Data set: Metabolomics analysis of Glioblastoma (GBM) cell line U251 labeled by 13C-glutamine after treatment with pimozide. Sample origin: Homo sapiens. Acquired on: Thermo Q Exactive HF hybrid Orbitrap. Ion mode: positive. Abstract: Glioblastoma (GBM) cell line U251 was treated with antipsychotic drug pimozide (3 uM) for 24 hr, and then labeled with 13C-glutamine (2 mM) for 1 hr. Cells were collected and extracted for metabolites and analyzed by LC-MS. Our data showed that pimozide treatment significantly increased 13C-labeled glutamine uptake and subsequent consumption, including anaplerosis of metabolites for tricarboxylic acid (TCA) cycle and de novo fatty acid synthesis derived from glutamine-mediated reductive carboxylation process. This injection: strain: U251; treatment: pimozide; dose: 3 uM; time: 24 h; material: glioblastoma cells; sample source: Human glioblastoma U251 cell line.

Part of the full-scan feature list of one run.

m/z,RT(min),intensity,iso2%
382.006,7.24,4.3e5,-
504.987,7.24,2.6e5,-
464.009,7.24,1.9e5,-
218.001,7.24,5.6e5,-
601.004,7.24,1.7e5,-
354.997,7.24,6.7e5,-
165.987,7.24,6.5e5,-
383.027,7.24,6.2e5,-
519.003,7.24,4.0e5,-
533.019,7.24,2.8e5,-
362.094,7.24,2.6e5,-
428.049,7.24,2.2e5,-
277.037,7.24,2.0e5,-
359.167,7.24,1.9e5,-
513.985,7.25,1.6e5,-
414.033,7.25,2.2e5,-
324.065,7.25,8.9e5,-
346.046,7.25,7.3e5,-
329.156,7.25,4.8e5,-
319.048,7.25,3.8e5,-
341.029,7.25,3.3e5,-
302.984,7.25,3.3e5,-
341.156,7.25,2.6e5,-
281.993,7.26,1.3e6,-
102.055,7.26,8.9e5,-
557.090,7.26,1.8e5,-
392.070,7.26,1.7e5,-
155.081,7.26,6.0e5,-
296.065,7.26,4.6e5,-
589.107,7.26,2.9e5,-
299.018,7.26,2.9e5,-
199.045,7.26,2.8e5,-
86.051,7.26,2.8e5,-
154.074,7.26,2.7e5,-
382.049,7.26,1.7e5,-
211.008,7.26,1.6e5,-
415.056,7.26,1.1e6,-
344.093,7.26,1.0e6,-
196.037,7.26,1.0e6,-
410.039,7.26,1.0e6,-
217.016,7.26,9.6e5,-
207.998,7.26,7.5e5,-
271.115,7.26,5.5e5,-
562.108,7.26,5.0e5,-
361.058,7.26,4.9e5,-
218.019,7.26,4.8e5,-
584.091,7.26,4.3e5,-
157.048,7.26,4.2e5,-
173.052,7.26,3.9e5,-
567.125,7.26,3.7e5,-
606.073,7.26,3.3e5,-
283.114,7.26,3.1e5,-
316.999,7.26,3.1e5,-
611.086,7.26,2.5e5,-
405.022,7.26,2.3e5,-
347.103,7.26,2.1e5,-
404.031,7.26,2.0e5,-
104.061,7.26,1.9e5,-
234.997,7.26,1.1e6,-
136.048,7.26,1.0e6,-
133.060,7.26,1.0e6,-
84.044,7.26,9.7e5,-
170.032,7.26,9.2e5,-
176.040,7.26,6.1e5,-
497.060,7.26,4.7e5,-
229.980,7.26,4.7e5,-
391.067,7.26,4.5e5,-
435.161,7.26,4.3e5,-
369.085,7.26,4.1e5,-
478.026,7.26,3.0e5,-
431.983,7.26,2.7e5,-
339.076,7.26,2.3e5,-
579.066,7.26,2.3e5,-
370.088,7.26,2.1e5,-
419.190,7.26,2.0e5,-
387.065,7.26,2.0e5,-
413.049,7.26,2.0e5,-
179.030,7.26,1.9e5,-
311.982,7.26,1.8e5,-
373.124,7.27,4.6e5,-
134.063,7.27,4.0e5,-
415.193,7.27,1.9e5,-
422.984,7.27,1.9e5,-
297.967,7.27,1.8e5,-
364.068,7.27,1.8e5,-
349.980,7.27,2.8e5,-
285.003,7.27,2.6e5,-
560.028,7.27,2.6e5,-
565.045,7.27,2.3e5,-
209.078,7.27,1.8e5,-
451.016,7.27,7.4e5,-
437.000,7.27,6.2e5,-
363.996,7.27,6.0e5,-
345.151,7.27,4.6e5,-
492.043,7.27,3.7e5,-
483.044,7.27,3.4e5,-
445.999,7.27,3.3e5,-
465.031,7.27,3.2e5,-
419.164,7.27,3.1e5,-
357.151,7.27,2.6e5,-
417.151,7.27,2.1e5,-
180.014,7.27,2.0e5,-
279.043,7.27,2.0e5,-
265.028,7.27,1.7e5,-
336.250,7.27,1.7e5,-
361.125,7.27,7.3e5,-
378.011,7.27,3.2e5,-
403.194,7.27,2.9e5,-
267.120,7.27,2.5e5,-
285.130,7.27,2.5e5,-
447.161,7.28,2.3e5,-
509.198,7.28,1.8e5,-
375.141,7.28,2.4e5,-
431.164,7.28,2.0e5,-
64.016,7.29,6.9e5,-
540.948,7.30,2.7e5,-
526.932,7.30,1.9e5,-
500.991,7.30,2.4e5,-
406.930,7.30,1.9e5,-
227.954,7.30,1.7e5,-
568.977,7.30,1.6e5,-
444.928,7.30,2.0e5,-
324.927,7.30,2.0e5,-
420.946,7.30,1.9e5,-
294.938,7.30,1.7e5,-
458.944,7.31,4.4e5,-
554.962,7.32,2.6e5,-
352.959,7.32,2.3e5,-
355.114,7.32,1.6e5,-
708.077,7.33,4.6e5,-
686.094,7.33,7.9e5,8
328.014,7.34,1.9e5,-
260.026,7.34,8.0e5,-
332.561,7.34,8.0e5,-
665.117,7.35,3.6e5,-
342.029,7.35,2.4e5,-
238.966,7.35,1.8e5,-
173.021,7.35,5.6e5,-
98.984,7.35,5.0e5,-
216.984,7.35,3.7e5,-
195.003,7.35,6.3e5,-
431.985,7.39,2.0e5,-
388.022,7.39,6.8e5,-
410.003,7.39,3.1e5,-
360.032,7.39,1.8e5,-
304.065,7.39,1.7e5,-
253.008,7.41,3.0e5,-
274.042,7.42,6.1e5,-
296.024,7.42,4.7e5,-
288.058,7.42,3.0e5,-
146.981,7.42,2.0e5,-
310.040,7.42,4.2e5,-
244.011,7.42,3.0e5,-
281.993,7.42,2.2e5,-
203.000,7.42,1.8e5,-
378.027,7.42,1.8e5,-
197.996,7.42,1.7e5,-
199.990,7.43,6.9e5,-
181.018,7.43,4.5e5,-
204.004,7.43,5.2e5,-
91.049,7.43,2.7e5,-
88.039,7.43,2.7e5,-
267.978,7.43,2.3e5,-
156.026,7.43,1.6e5,-
137.055,7.43,1.1e6,-
193.982,7.43,2.2e5,-
120.047,7.43,1.9e5,-
116.034,7.44,2.4e5,-
218.186,7.44,5.8e5,-
343.114,7.46,2.8e5,-
475.191,7.49,1.6e5,-
290.008,7.51,1.7e5,-
170.032,7.52,8.9e5,8
345.975,7.52,2.6e5,-
359.991,7.52,2.4e5,-
225.132,7.52,2.4e5,-
277.988,7.52,4.8e5,-
164.930,7.52,3.2e5,-
194.032,7.52,2.7e5,-
136.048,7.52,1.4e6,-
445.060,7.52,7.0e5,-
253.970,7.52,6.1e5,-
256.006,7.52,5.3e5,-
259.978,7.52,5.0e5,-
280.091,7.52,3.6e5,-
338.009,7.52,2.3e5,-
114.066,7.53,7.0e5,-
249.999,7.53,9.5e5,-
423.078,7.53,7.3e5,-
231.988,7.53,3.1e5,-
467.042,7.53,2.3e5,-
323.993,7.53,2.3e5,-
152.022,7.53,2.3e5,-
296.065,7.53,2.0e5,-
369.248,7.56,7.7e5,-
357.249,7.56,2.9e5,-
401.154,7.56,2.8e5,-
185.128,7.56,1.1e6,-
179.128,7.57,4.3e5,-
243.157,7.58,3.8e5,-
